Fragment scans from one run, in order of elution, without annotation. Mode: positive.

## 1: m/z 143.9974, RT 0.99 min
79.018 (100)
84.960 (50)
88.023 (49)
70.013 (14)
56.965 (13)
122.020 (12)
102.970 (10)
81.015 (5)
120.981 (4)
121.967 (4)

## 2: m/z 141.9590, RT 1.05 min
79.018 (100)
88.023 (47)
70.013 (15)
84.960 (9)
56.965 (8)
120.024 (3)

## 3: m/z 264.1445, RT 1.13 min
172.953 (100)
122.072 (61)
195.969 (36)
190.964 (33)
154.942 (28)
135.003 (16)
84.960 (15)
98.975 (15)
240.910 (15)
144.048 (15)

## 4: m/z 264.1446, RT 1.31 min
172.953 (100)
195.969 (54)
122.072 (41)
190.963 (33)
154.942 (21)
213.980 (21)
135.003 (19)
144.048 (18)
136.932 (8)
240.910 (8)

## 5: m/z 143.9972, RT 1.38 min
79.018 (100)
88.023 (48)
84.960 (33)
70.013 (15)
56.965 (14)
122.020 (10)
102.970 (7)
81.014 (5)
120.981 (3)
121.967 (3)

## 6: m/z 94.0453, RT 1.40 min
71.029 (100)
80.035 (25)
72.028 (16)
67.055 (10)
62.024 (4)
81.033 (3)
77.009 (2)

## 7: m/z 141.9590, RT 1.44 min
79.018 (100)
88.023 (41)
70.013 (17)
56.965 (9)
84.960 (4)
120.024 (2)

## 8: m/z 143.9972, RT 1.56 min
79.018 (100)
88.023 (46)
84.960 (21)
70.013 (15)
56.965 (14)
122.020 (9)
81.015 (5)
102.970 (5)
121.967 (3)
120.024 (2)

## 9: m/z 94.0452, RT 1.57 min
71.029 (100)
80.035 (24)
72.028 (14)
62.024 (4)
67.055 (4)
81.033 (4)

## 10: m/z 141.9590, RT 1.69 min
79.018 (100)
88.023 (38)
70.013 (17)
56.965 (9)
84.960 (3)

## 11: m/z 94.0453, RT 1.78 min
71.029 (100)
80.035 (26)
72.028 (14)
67.055 (4)
81.033 (4)
62.024 (4)
83.038 (2)
54.034 (2)
60.022 (2)

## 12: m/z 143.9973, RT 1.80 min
79.018 (100)
88.023 (47)
70.013 (14)
84.960 (13)
56.965 (12)
122.020 (8)
81.014 (5)
121.967 (3)
102.970 (3)
91.028 (2)

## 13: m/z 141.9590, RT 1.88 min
79.018 (100)
88.023 (38)
70.013 (17)
56.965 (9)

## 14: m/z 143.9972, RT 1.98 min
79.018 (100)
88.023 (44)
70.013 (16)
56.965 (13)
84.960 (8)
122.020 (6)
81.014 (5)
121.966 (3)
90.020 (2)

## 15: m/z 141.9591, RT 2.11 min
79.018 (100)
88.023 (35)
70.013 (18)
56.965 (8)
102.034 (2)

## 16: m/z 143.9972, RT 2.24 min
79.018 (100)
88.023 (46)
70.013 (16)
56.965 (13)
122.020 (6)
84.960 (5)
81.014 (5)
121.966 (3)
90.020 (2)
102.034 (2)

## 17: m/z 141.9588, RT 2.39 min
79.018 (100)
88.023 (41)
70.013 (17)
56.965 (8)
102.034 (3)

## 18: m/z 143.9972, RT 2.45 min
79.018 (100)
88.023 (50)
70.013 (15)
56.965 (14)
81.015 (6)
122.020 (5)
84.960 (4)
90.020 (3)
91.028 (3)
102.034 (2)

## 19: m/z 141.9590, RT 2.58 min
79.018 (100)
88.023 (39)
70.013 (17)
56.965 (8)
102.034 (3)

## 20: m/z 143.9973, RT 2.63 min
79.018 (100)
88.023 (49)
70.013 (17)
56.965 (14)
81.015 (5)
122.020 (4)
102.034 (3)
90.020 (2)
91.028 (2)
121.967 (2)

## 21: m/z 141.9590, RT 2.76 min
79.018 (100)
88.023 (41)
70.013 (16)
56.965 (9)
102.034 (3)

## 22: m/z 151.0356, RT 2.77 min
87.004 (100)
88.004 (60)
88.023 (52)
97.010 (36)
113.964 (31)
111.021 (29)
131.975 (20)
97.029 (18)
110.020 (16)
79.018 (14)

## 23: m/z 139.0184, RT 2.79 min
56.965 (100)
98.984 (42)
74.097 (32)
116.966 (6)
97.992 (6)
116.972 (6)
113.964 (5)
99.055 (4)
121.040 (4)
116.002 (4)

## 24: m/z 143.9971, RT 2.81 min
79.018 (100)
88.023 (47)
70.013 (15)
56.965 (15)
81.014 (5)
122.020 (4)
102.034 (3)
90.020 (2)
91.028 (2)
84.960 (2)

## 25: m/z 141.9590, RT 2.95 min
79.018 (100)
88.023 (36)
70.013 (18)
56.965 (9)
102.034 (3)

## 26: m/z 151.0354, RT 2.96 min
87.004 (100)
88.023 (60)
88.004 (54)
97.010 (40)
111.021 (32)
113.964 (31)
131.975 (21)
110.020 (18)
97.029 (18)
96.009 (13)

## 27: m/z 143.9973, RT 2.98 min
79.018 (100)
88.023 (46)
70.013 (16)
56.965 (14)
81.014 (5)
122.020 (4)
102.034 (3)
91.028 (3)
90.020 (2)
121.967 (2)

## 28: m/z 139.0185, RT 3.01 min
56.965 (100)
74.097 (40)
98.984 (33)
116.972 (8)
97.992 (7)
113.964 (5)
121.040 (4)
99.055 (4)
116.002 (4)
114.089 (3)

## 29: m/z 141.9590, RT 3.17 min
79.018 (100)
88.023 (32)
70.013 (17)
56.965 (9)
102.034 (4)

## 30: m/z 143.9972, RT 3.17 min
79.018 (100)
88.023 (43)
70.013 (17)
56.965 (13)
81.015 (5)
122.020 (4)
102.034 (3)
91.028 (2)
121.967 (2)
90.020 (2)

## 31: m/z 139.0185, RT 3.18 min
56.965 (100)
74.097 (38)
98.984 (27)
116.972 (8)
97.992 (6)
116.002 (4)
72.937 (4)
114.089 (4)
113.964 (4)
116.967 (4)

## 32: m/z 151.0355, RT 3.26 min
87.004 (100)
88.004 (83)
97.010 (53)
111.021 (49)
88.023 (46)
113.964 (36)
131.975 (23)
110.020 (20)
115.964 (16)
100.014 (15)

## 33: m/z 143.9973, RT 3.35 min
79.018 (100)
88.023 (41)
70.013 (17)
56.965 (13)
81.014 (5)
102.034 (4)
122.020 (3)
91.028 (3)
121.967 (2)

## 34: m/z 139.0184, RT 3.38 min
56.965 (100)
74.097 (51)
98.984 (28)
116.972 (10)
97.992 (7)
114.089 (5)
113.964 (5)
121.040 (5)
116.002 (4)
72.937 (4)

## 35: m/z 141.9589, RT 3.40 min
79.018 (100)
88.023 (34)
70.013 (18)
56.965 (10)
102.034 (4)

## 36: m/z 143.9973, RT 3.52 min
79.018 (100)
88.023 (43)
70.013 (16)
56.965 (16)
81.015 (5)
102.034 (4)
122.020 (4)
91.028 (3)
121.967 (2)
90.020 (2)

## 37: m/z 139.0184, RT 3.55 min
56.965 (100)
74.097 (46)
98.984 (30)
116.972 (12)
97.992 (7)
113.964 (5)
72.937 (5)
99.055 (5)
121.040 (4)
98.071 (4)

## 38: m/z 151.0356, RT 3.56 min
87.004 (100)
88.004 (99)
97.010 (60)
111.021 (49)
88.023 (37)
113.964 (33)
115.964 (21)
110.020 (21)
131.975 (20)
89.002 (17)

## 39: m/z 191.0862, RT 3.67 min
191.086 (100)
128.020 (12)
167.977 (2)
139.983 (2)
146.030 (2)
116.967 (1)
100.025 (1)
105.963 (1)
151.036 (1)
133.065 (1)

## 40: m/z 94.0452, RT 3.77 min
54.034 (100)
71.029 (79)
53.998 (41)
80.035 (27)
72.028 (9)
67.055 (5)
83.038 (3)
68.050 (3)
53.039 (2)
81.033 (2)

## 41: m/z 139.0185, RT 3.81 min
56.965 (100)
98.984 (28)
74.097 (25)
116.972 (15)
113.964 (8)
97.992 (6)
72.937 (6)
99.055 (5)
98.071 (4)
131.975 (3)

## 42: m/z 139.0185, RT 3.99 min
56.965 (100)
98.984 (34)
74.097 (23)
116.972 (21)
113.964 (11)
72.937 (9)
131.975 (6)
97.991 (5)
99.055 (5)
56.943 (4)

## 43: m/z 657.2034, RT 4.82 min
616.178 (100)
617.180 (45)
557.164 (37)
558.167 (15)
498.150 (7)
618.183 (5)
499.153 (2)

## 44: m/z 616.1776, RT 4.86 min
616.178 (100)
557.164 (48)
558.168 (21)
498.151 (14)
499.154 (5)
559.169 (3)

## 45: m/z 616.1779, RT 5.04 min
616.178 (100)
557.164 (54)
558.167 (25)
498.151 (15)
104.107 (7)
499.154 (5)
305.981 (3)
184.074 (3)
86.097 (2)
543.150 (2)

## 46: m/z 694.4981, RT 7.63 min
495.266 (100)
439.204 (65)
551.331 (43)
496.270 (39)
383.141 (35)
607.392 (30)
57.070 (27)
264.269 (17)
552.334 (17)
327.079 (17)

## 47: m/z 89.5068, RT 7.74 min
72.081 (100)
55.055 (18)
73.085 (4)

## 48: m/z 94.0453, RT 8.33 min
71.029 (100)
80.035 (22)
72.028 (18)
67.055 (12)
62.024 (5)
81.033 (4)

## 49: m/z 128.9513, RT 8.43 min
87.004 (100)
113.964 (33)
77.999 (9)
96.009 (9)
86.007 (8)
111.969 (4)
84.045 (2)

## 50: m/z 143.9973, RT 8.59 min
79.018 (100)
84.960 (84)
88.023 (53)
121.967 (39)
102.971 (19)
122.020 (16)
56.965 (15)
70.013 (13)
120.981 (7)
81.015 (6)

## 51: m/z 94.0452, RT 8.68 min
71.029 (100)
80.035 (24)
72.028 (15)
67.055 (5)
81.033 (5)
62.024 (4)
68.050 (2)
53.039 (2)

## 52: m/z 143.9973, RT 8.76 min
79.018 (100)
84.960 (61)
88.023 (52)
121.967 (22)
56.965 (14)
70.013 (14)
102.971 (13)
122.020 (13)
81.015 (5)
120.981 (5)

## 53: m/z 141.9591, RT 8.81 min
79.018 (100)
88.023 (45)
70.013 (15)
56.965 (9)
84.960 (8)
120.024 (3)
113.964 (3)
72.937 (2)

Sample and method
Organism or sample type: Mus musculus
Mass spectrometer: Q Exactive
Study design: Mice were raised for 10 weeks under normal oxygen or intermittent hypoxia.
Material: aorta
Study: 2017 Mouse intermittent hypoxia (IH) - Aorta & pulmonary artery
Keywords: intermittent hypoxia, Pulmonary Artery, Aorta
